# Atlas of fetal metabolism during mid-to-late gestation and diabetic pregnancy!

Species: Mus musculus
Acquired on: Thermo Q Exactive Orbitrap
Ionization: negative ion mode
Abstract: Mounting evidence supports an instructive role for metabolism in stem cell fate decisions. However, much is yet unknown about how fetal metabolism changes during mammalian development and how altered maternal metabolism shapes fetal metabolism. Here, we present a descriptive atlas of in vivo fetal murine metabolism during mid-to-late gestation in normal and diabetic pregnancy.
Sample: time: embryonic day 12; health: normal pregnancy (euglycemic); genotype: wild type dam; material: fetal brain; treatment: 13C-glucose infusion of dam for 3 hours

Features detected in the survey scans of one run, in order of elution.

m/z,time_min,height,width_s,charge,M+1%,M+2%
175.0175,7.22,2.6e5,30,1,21,-
270.0277,7.22,1.2e5,24,-,-,-
262.0556,7.22,1.2e5,30,-,-,-
248.9148,7.22,1.2e5,21,-,-,-
103.9973,7.22,9.5e4,418,-,-,-
299.1000,7.22,9.4e4,21,-,-,-
304.0693,7.22,8.6e4,27,1,35,-
272.0432,7.22,6.8e4,24,-,-,-
128.0058,7.22,6.8e4,24,-,-,-
912.1265,7.22,6.8e4,24,-,-,-
242.0784,7.22,6.7e4,31,-,-,-
198.0061,7.22,6.6e4,43,-,-,-
119.9743,7.22,6.0e4,18,-,-,-
152.9941,7.22,6.0e4,27,-,-,-
93.9710,7.22,4.7e4,18,-,-,-
254.0329,7.22,4.0e4,21,-,-,-
190.0129,7.22,3.6e4,21,-,-,-
630.1179,7.28,2.5e5,24,-,-,-
175.0139,7.28,1.5e5,15,-,-,-
88.0301,7.28,1.5e5,15,-,-,-
755.1323,7.28,1.4e5,21,-,-,-
402.1625,7.28,9.9e4,15,-,-,-
88.0167,7.28,9.1e4,15,-,-,-
315.0487,7.28,8.5e4,21,-,-,-
880.1453,7.28,8.1e4,18,-,-,-
125.9635,7.28,7.7e4,27,-,-,-
299.0304,7.28,7.0e4,21,-,-,-
380.0897,7.28,6.4e4,18,-,-,-
243.0261,7.28,4.9e4,24,-,-,-
145.0408,7.33,1.7e5,24,-,-,-
358.0446,7.33,1.4e5,15,-,-,-
174.9609,7.33,1.4e5,18,-,-,-
255.0756,7.33,1.3e5,21,-,-,-
175.0297,7.33,1.2e5,24,-,-,-
278.9971,7.33,1.1e5,24,-,-,-
142.9969,7.33,1.0e5,56,-,-,-
130.0440,7.33,1.0e5,12,-,-,-
131.0573,7.33,9.0e4,21,-,-,-
277.0575,7.33,8.4e4,27,-,-,-
236.0034,7.33,7.7e4,27,-,-,-
175.0549,7.33,7.5e4,21,-,-,-
145.0659,7.33,6.5e4,18,-,-,-
175.0596,7.33,6.4e4,43,-,-,-
112.9862,7.33,6.2e4,31,-,-,-
375.0360,7.33,5.6e4,24,-,-,-
632.1136,7.33,5.0e4,18,-,-,-
242.0140,7.33,4.8e4,24,-,-,-
351.0717,7.33,4.0e4,18,-,-,-
363.0726,7.33,3.8e4,12,-,-,-
366.0659,7.33,3.8e4,21,-,-,-
311.0608,7.33,3.7e4,18,-,-,-
173.9904,7.33,3.3e4,21,-,-,-
191.0547,7.38,1.7e5,30,-,-,-
190.0343,7.38,1.6e5,36,-,-,-
88.0481,7.38,1.4e5,24,-,-,-
793.1683,7.38,1.3e5,21,-,-,-
125.0162,7.38,1.1e5,18,-,-,-
145.0541,7.38,1.1e5,18,-,-,-
173.0439,7.38,1.1e5,36,-,-,-
261.1305,7.38,1.0e5,18,-,-,-
636.1726,7.38,1.0e5,21,-,-,-
386.1445,7.38,9.8e4,18,-,-,-
253.0008,7.38,9.1e4,27,-,-,-
365.0343,7.38,9.0e4,24,-,-,-
238.0190,7.38,8.0e4,24,-,-,-
378.0707,7.38,7.9e4,21,-,-,-
202.0708,7.38,6.4e4,24,-,-,-
886.2000,7.38,5.8e4,18,-,-,-
353.0943,7.38,4.2e4,12,-,-,-
202.0340,7.38,4.1e4,24,-,-,-
145.0842,7.38,4.0e4,18,-,-,-
247.0308,7.38,2.4e4,27,-,-,-
148.0702,7.43,2.5e5,45,-,-,-
174.9996,7.43,1.7e5,21,-,-,-
387.0766,7.43,1.6e5,24,-,-,-
511.1585,7.43,1.5e5,21,-,-,-
73.5677,7.43,1.4e5,18,-,-,-
667.1157,7.43,1.4e5,21,1,19,-
228.0797,7.43,1.2e5,21,-,-,-
152.0425,7.43,1.1e5,21,-,-,-
350.0473,7.43,8.7e4,18,-,-,-
319.0769,7.43,8.4e4,18,-,-,-
349.0645,7.43,6.7e4,21,-,-,-
761.1864,7.43,6.1e4,18,-,-,-
808.1677,7.43,5.6e4,12,-,-,-
413.1544,7.43,5.0e4,21,-,-,-
73.5668,7.43,4.7e4,21,-,-,-
253.0554,7.43,4.6e4,18,-,-,-
276.1301,7.43,4.0e4,12,-,-,-
421.0777,7.43,4.0e4,21,-,-,-
246.9602,7.43,2.5e4,51,-,-,-
113.0339,7.48,2.4e5,24,-,-,-
241.0105,7.48,1.6e5,27,-,-,-
121.0391,7.48,1.3e5,30,-,-,-
337.0875,7.48,1.3e5,18,-,-,-
145.1062,7.48,1.1e5,21,-,-,-
341.0495,7.48,1.0e5,18,-,-,-
365.1335,7.48,9.3e4,24,-,-,-
349.0398,7.48,6.9e4,24,-,-,-
323.0715,7.48,5.4e4,15,-,-,-
175.0089,7.48,4.6e4,24,-,-,-
184.9317,7.48,4.1e4,94,-,-,-
527.0856,7.48,3.7e4,12,-,-,-
236.0762,7.48,3.6e4,21,-,-,-
256.0597,7.48,3.1e4,15,-,-,-
259.0560,7.48,3.1e4,21,-,-,-
171.0759,7.48,3.0e4,27,-,-,-
110.0067,7.48,2.8e4,18,-,-,-
918.1827,7.48,2.3e4,15,-,-,-
175.0505,7.53,1.8e5,21,-,-,-
385.0607,7.53,1.3e5,24,-,-,-
383.0448,7.53,1.1e5,27,-,-,-
145.0804,7.53,1.1e5,27,-,-,-
292.0573,7.53,9.4e4,21,-,-,-
167.0420,7.53,8.8e4,24,-,-,-
279.0755,7.53,8.6e4,27,-,-,-
399.0932,7.53,7.0e4,27,-,-,-
195.0402,7.53,5.9e4,18,-,-,-
356.9743,7.53,4.7e4,18,-,-,-
337.0398,7.53,4.2e4,18,-,-,-
174.9909,7.53,3.9e4,24,-,-,-
174.0759,7.53,3.8e4,27,-,-,-
172.9565,7.53,3.7e4,27,-,-,-
131.0283,7.53,3.4e4,12,-,-,-
163.0595,7.53,3.3e4,15,-,-,-
94.9689,7.53,3.2e4,131,-,-,-
171.1012,7.53,2.7e4,48,-,-,-
221.0756,7.58,1.9e5,21,1,19,20
471.1027,7.58,1.8e5,21,-,-,-
150.0570,7.58,1.3e5,9,-,-,-
377.0002,7.58,1.1e5,15,-,-,-
188.1024,7.58,1.1e5,21,-,-,-
130.0399,7.58,1.0e5,12,-,-,-
321.1288,7.58,9.5e4,21,-,-,-
433.0844,7.58,5.9e4,12,-,-,-
394.0973,7.58,5.7e4,15,-,-,-
313.0699,7.58,3.8e4,12,-,-,-
432.1270,7.58,3.3e4,24,-,-,-
276.0712,7.58,3.2e4,30,-,-,-
313.1176,7.58,3.0e4,12,-,-,-
185.0263,7.58,3.0e4,21,-,-,-
182.9962,7.58,2.8e4,33,-,-,-
202.1181,7.58,2.5e4,12,-,-,-
338.0713,7.63,2.6e5,15,1,27,30
119.0333,7.63,2.1e5,73,-,-,-
322.0764,7.63,1.9e5,15,-,-,-
271.0595,7.63,1.8e5,15,-,-,-
293.0412,7.63,1.3e5,12,-,-,-
217.0816,7.63,7.9e4,21,-,-,-
196.0272,7.63,6.1e4,21,-,-,-
382.5485,7.63,3.8e4,15,-,-,-
337.0762,7.63,3.4e4,12,-,-,-
324.0831,7.63,2.9e4,18,-,-,-
91.0295,7.63,2.4e4,15,-,-,-
209.0110,7.68,2.3e5,21,-,-,-
292.0790,7.68,2.0e5,27,-,-,-
104.0610,7.68,1.8e5,12,-,-,-
264.1078,7.68,1.7e5,24,-,-,-
328.1263,7.68,9.4e4,15,-,-,-
313.1270,7.68,8.2e4,15,-,-,-
324.0922,7.68,7.5e4,18,-,-,-
454.1244,7.68,7.0e4,12,-,-,-
302.0978,7.68,6.4e4,18,-,-,-
136.9897,7.68,6.1e4,18,-,-,-
166.0162,7.68,6.0e4,30,-,-,-
304.0772,7.68,5.0e4,42,-,-,-
291.0761,7.68,4.9e4,12,-,-,-
301.9801,7.68,4.1e4,51,-,-,-
122.0313,7.68,3.4e4,30,-,-,-
302.0537,7.68,3.1e4,48,-,-,-
152.5329,7.73,2.3e5,24,-,-,-
95.9600,7.73,2.0e5,12,-,-,-
307.1133,7.73,2.0e5,24,1,14,-
130.9992,7.73,1.6e5,21,-,-,-
292.0663,7.73,1.5e5,24,1,27,19
444.1700,7.73,1.5e5,18,1,19,-
489.1401,7.73,1.5e5,21,1,24,-
315.0794,7.73,1.2e5,24,-,-,-
182.9904,7.73,1.1e5,142,-,-,-
145.0491,7.73,1.1e5,45,-,-,-
193.0339,7.73,8.9e4,33,-,-,-
289.0692,7.73,8.2e4,27,-,-,-
155.0639,7.73,6.2e4,64,-,-,-
316.0827,7.73,6.0e4,24,-,-,-
301.1138,7.73,4.6e4,18,-,-,-
170.0445,7.73,4.1e4,36,-,-,-
314.1109,7.73,4.0e4,12,-,-,-
251.0509,7.73,3.8e4,30,-,-,-
189.0391,7.73,3.7e4,51,-,-,-
276.1092,7.73,3.3e4,12,-,-,-
306.0199,7.73,2.6e4,15,-,-,-
158.1252,7.73,2.3e4,86,-,-,-
137.9387,7.73,2.2e4,30,-,-,-
152.0004,7.78,2.4e5,24,-,-,-
96.9778,7.78,1.9e5,12,-,-,-
148.0446,7.78,1.7e5,24,-,-,-
147.0537,7.78,1.2e5,15,-,-,-
96.9928,7.78,1.2e5,21,-,-,-
182.9876,7.78,1.1e5,73,-,-,-
282.0276,7.78,1.1e5,27,-,-,-
148.0982,7.78,1.1e5,15,-,-,-
244.1570,7.78,1.1e5,30,-,-,-
147.0944,7.78,1.1e5,15,-,-,-
204.0499,7.78,8.5e4,24,-,-,-
469.1238,7.78,6.2e4,18,-,-,-
144.0651,7.78,6.2e4,27,-,-,-
317.0862,7.78,6.2e4,24,-,-,-
214.0811,7.78,6.1e4,21,-,-,-
329.0288,7.78,5.0e4,18,-,-,-
96.9547,7.78,4.7e4,24,-,-,-
184.0000,7.78,3.7e4,15,-,-,-
188.0829,7.78,3.4e4,21,-,-,-
278.2475,7.78,2.4e4,33,-,-,-
146.0364,7.83,2.6e5,24,-,-,-
293.0978,7.83,2.2e5,21,-,-,-
146.0312,7.83,1.8e5,15,-,-,-
146.0347,7.83,1.4e5,21,-,-,-
146.0546,7.83,1.4e5,18,-,-,-
146.0187,7.83,1.2e5,27,-,-,-
361.1000,7.83,1.2e5,21,1,28,26
295.1042,7.83,1.1e5,24,-,-,-
294.1009,7.83,1.0e5,24,-,-,-
544.1651,7.83,8.3e4,18,-,-,-
201.0583,7.83,8.3e4,15,-,-,-
170.0327,7.83,7.1e4,30,-,-,-
349.1186,7.83,6.9e4,24,-,-,-
105.0644,7.83,6.3e4,21,-,-,-
296.1076,7.83,5.1e4,15,-,-,-
244.0817,7.83,4.2e4,18,-,-,-
128.0493,7.83,4.2e4,18,-,-,-
359.1668,7.83,3.3e4,15,-,-,-
118.9499,7.83,2.7e4,18,-,-,-
135.0383,7.88,2.6e5,12,-,-,-
244.0447,7.88,2.2e5,21,-,-,-
476.1626,7.88,1.8e5,21,-,-,-
512.1754,7.88,1.4e5,18,-,-,-
242.0786,7.88,1.1e5,24,-,-,-
477.1658,7.88,1.0e5,21,-,-,-
842.2938,7.88,1.0e5,18,1,67,65
180.9505,7.88,1.0e5,27,-,-,-
478.1694,7.88,9.8e4,21,-,-,-
351.0921,7.88,9.6e4,27,-,-,-
287.0999,7.88,9.0e4,18,-,-,-
182.0834,7.88,8.5e4,18,-,-,-
169.0294,7.88,8.3e4,30,-,-,-
162.9562,7.88,7.8e4,870,-,-,-
132.0094,7.88,7.4e4,27,-,-,-
182.0289,7.88,7.4e4,21,-,-,-
244.1098,7.88,7.4e4,15,-,-,-
247.0921,7.88,7.3e4,30,-,-,-
167.0334,7.88,6.9e4,24,-,-,-
209.0681,7.88,6.5e4,21,-,-,-
408.1286,7.88,6.1e4,12,-,-,-
202.0618,7.88,5.6e4,21,-,-,-
291.0821,7.88,5.5e4,12,-,-,-
357.1320,7.88,5.3e4,24,-,-,-
177.0301,7.88,4.1e4,15,-,-,-
250.0919,7.88,4.0e4,18,-,-,-
186.0241,7.88,3.7e4,21,-,-,-
202.0018,7.88,3.4e4,21,-,-,-
272.0876,7.88,3.4e4,30,-,-,-
441.1024,7.88,3.1e4,15,-,-,-
548.1880,7.93,2.6e5,18,-,-,-
146.0684,7.93,2.4e5,15,-,-,-
659.2283,7.93,2.2e5,24,1,60,60
146.0526,7.93,2.1e5,21,-,-,-
695.2410,7.93,1.8e5,15,1,28,26
294.0498,7.93,1.7e5,18,-,-,-
226.0472,7.93,1.5e5,21,-,-,-
146.0578,7.93,1.5e5,15,-,-,-
245.0552,7.93,1.5e5,24,-,-,-
146.0289,7.93,1.4e5,18,-,-,-
148.0577,7.93,1.3e5,15,-,-,-
71.0122,7.93,1.2e5,15,-,-,-
146.0328,7.93,9.7e4,18,-,-,-
257.0895,7.93,7.0e4,12,-,-,-
337.1266,7.93,6.9e4,27,-,-,-
154.0257,7.93,6.1e4,27,-,-,-
243.0738,7.93,5.5e4,21,-,-,-
72.0075,7.93,5.4e4,24,-,-,-
266.0400,7.93,5.3e4,24,-,-,-
107.0437,7.93,4.6e4,24,-,-,-
218.0340,7.93,4.4e4,21,-,-,-
449.1049,7.93,4.4e4,21,-,-,-
514.1817,7.93,3.4e4,21,-,-,-
93.0330,7.93,3.2e4,58,-,-,-
183.0542,7.93,3.2e4,15,-,-,-
157.0127,7.93,2.6e4,65,-,-,-
174.0301,7.98,2.7e5,24,-,-,-
96.9581,7.98,2.5e5,15,-,-,-
244.0190,7.98,2.4e5,21,-,-,-
96.9425,7.98,1.7e5,24,-,-,-
148.0723,7.98,1.2e5,15,-,-,-
213.0154,7.98,7.5e4,24,-,-,-
174.0105,7.98,7.4e4,24,-,-,-
174.0527,7.98,6.1e4,24,-,-,-
181.9925,7.98,5.3e4,15,-,-,-
174.0242,7.98,4.9e4,21,-,-,-
462.1470,7.98,4.8e4,15,-,-,-
283.1038,7.98,3.4e4,15,-,-,-
263.1235,7.98,2.9e4,15,-,-,-
156.0285,8.03,2.3e5,21,-,-,-
131.9880,8.03,2.1e5,21,-,-,-
174.0453,8.03,1.7e5,15,-,-,-
96.9788,8.03,1.6e5,15,-,-,-
182.9363,8.03,1.2e5,12,-,-,-
96.9715,8.03,9.9e4,30,-,-,-
89.0422,8.03,8.9e4,21,-,-,-
174.0699,8.03,8.7e4,18,-,-,-
343.0894,8.03,8.3e4,21,-,-,-
278.0507,8.03,7.4e4,86,-,-,-
244.1040,8.03,6.0e4,27,-,-,-
382.0986,8.03,5.8e4,18,-,-,-
279.0818,8.03,4.6e4,15,-,-,-
160.0377,8.03,4.3e4,15,-,-,-
423.0276,8.03,4.0e4,21,-,-,-
526.1908,8.03,3.3e4,12,-,-,-
267.0726,8.03,3.3e4,27,-,-,-
184.8925,8.03,3.1e4,149,-,-,-
86.0231,8.03,2.6e4,21,-,-,-
102.0625,8.03,2.3e4,31,-,-,-
334.1240,8.08,2.1e5,21,-,-,-
175.0363,8.08,1.9e5,21,-,-,-
178.0529,8.08,1.7e5,21,-,-,-
131.0809,8.08,1.0e5,21,-,-,-
357.1053,8.08,8.1e4,21,-,-,-
645.2124,8.08,6.7e4,15,-,-,-
177.0391,8.08,6.0e4,37,-,-,-
80.9635,8.08,5.6e4,91,-,-,-
132.0678,8.13,2.3e5,12,-,-,-
132.0333,8.13,1.7e5,30,-,-,-
142.0493,8.13,1.4e5,28,-,-,-
397.1277,8.13,8.0e4,25,-,-,-
301.0638,8.13,7.8e4,18,-,-,-
247.0381,8.13,6.1e4,24,-,-,-
174.0267,8.13,6.1e4,12,-,-,-
133.0724,8.13,4.9e4,21,-,-,-
134.0516,8.13,4.3e4,18,-,-,-
303.0707,8.13,3.7e4,12,-,-,-
321.0858,8.13,3.6e4,15,-,-,-
182.0426,8.13,3.5e4,27,-,-,-
132.0368,8.13,3.5e4,15,-,-,-
296.0810,8.13,3.3e4,18,-,-,-
131.0333,8.18,1.7e5,28,-,-,-
287.0484,8.18,1.2e5,12,-,-,-
374.0840,8.18,8.0e4,21,-,-,-
132.0142,8.18,7.6e4,27,-,-,-
191.0079,8.18,7.3e4,19,-,-,-
190.9473,8.18,6.8e4,40,-,-,-
243.0973,8.18,6.6e4,24,-,-,-
191.0253,8.18,6.4e4,28,-,-,-
174.0559,8.18,6.4e4,12,-,-,-
283.0968,8.18,6.3e4,18,-,-,-
288.0519,8.18,6.3e4,12,-,-,-
306.0490,8.18,5.9e4,24,-,-,-
132.0396,8.18,5.0e4,15,-,-,-
146.9807,8.18,5.0e4,15,-,-,-
337.0765,8.18,4.9e4,15,-,-,-
265.0666,8.18,4.7e4,12,-,-,-
132.0191,8.18,4.2e4,18,-,-,-
236.0763,8.18,4.1e4,18,-,-,-
128.9788,8.18,4.0e4,31,-,-,-
215.0312,8.18,3.3e4,12,-,-,-
343.1162,8.18,3.0e4,12,-,-,-
401.0136,8.18,2.9e4,12,-,-,-
117.0541,8.18,2.7e4,56,-,-,-
157.0601,8.18,2.3e4,34,-,-,-
99.0071,8.23,2.2e5,40,-,-,-
304.0427,8.23,1.8e5,16,-,-,-
154.0105,8.23,1.4e5,18,-,-,-
190.9884,8.23,1.3e5,25,-,-,-
147.0088,8.23,9.7e4,37,-,-,-
191.0887,8.23,9.5e4,25,-,-,-
183.0291,8.23,9.2e4,37,-,-,-
392.0948,8.23,7.8e4,21,-,-,-
129.0014,8.23,6.1e4,34,-,-,-
218.0292,8.23,6.0e4,117,-,-,-
354.0709,8.23,5.5e4,12,-,-,-
208.0449,8.23,5.2e4,34,-,-,-
129.0568,8.23,5.0e4,25,-,-,-
209.1092,8.23,3.9e4,25,-,-,-
319.0768,8.23,3.8e4,15,-,-,-
155.0138,8.23,3.1e4,12,-,-,-
187.0231,8.23,2.7e4,16,-,-,-
337.0398,8.29,1.6e5,22,-,-,-
558.0615,8.29,1.6e5,19,-,-,-
355.0502,8.29,1.4e5,22,-,-,-
162.0391,8.29,1.4e5,22,-,-,-
83.0122,8.29,1.0e5,34,-,-,-
391.0308,8.29,9.9e4,19,-,-,-
182.9549,8.29,9.2e4,76,-,-,-
149.0324,8.29,8.0e4,31,-,-,-
130.9970,8.29,7.7e4,31,-,-,-
181.0129,8.29,7.1e4,31,-,-,-
172.9565,8.29,6.5e4,25,-,-,-
304.0596,8.29,4.5e4,19,-,-,-
186.0389,8.29,3.7e4,22,-,-,-
144.0286,8.29,3.6e4,25,-,-,-
364.9832,8.29,3.4e4,34,-,-,-
217.0145,8.29,2.5e4,16,-,-,-
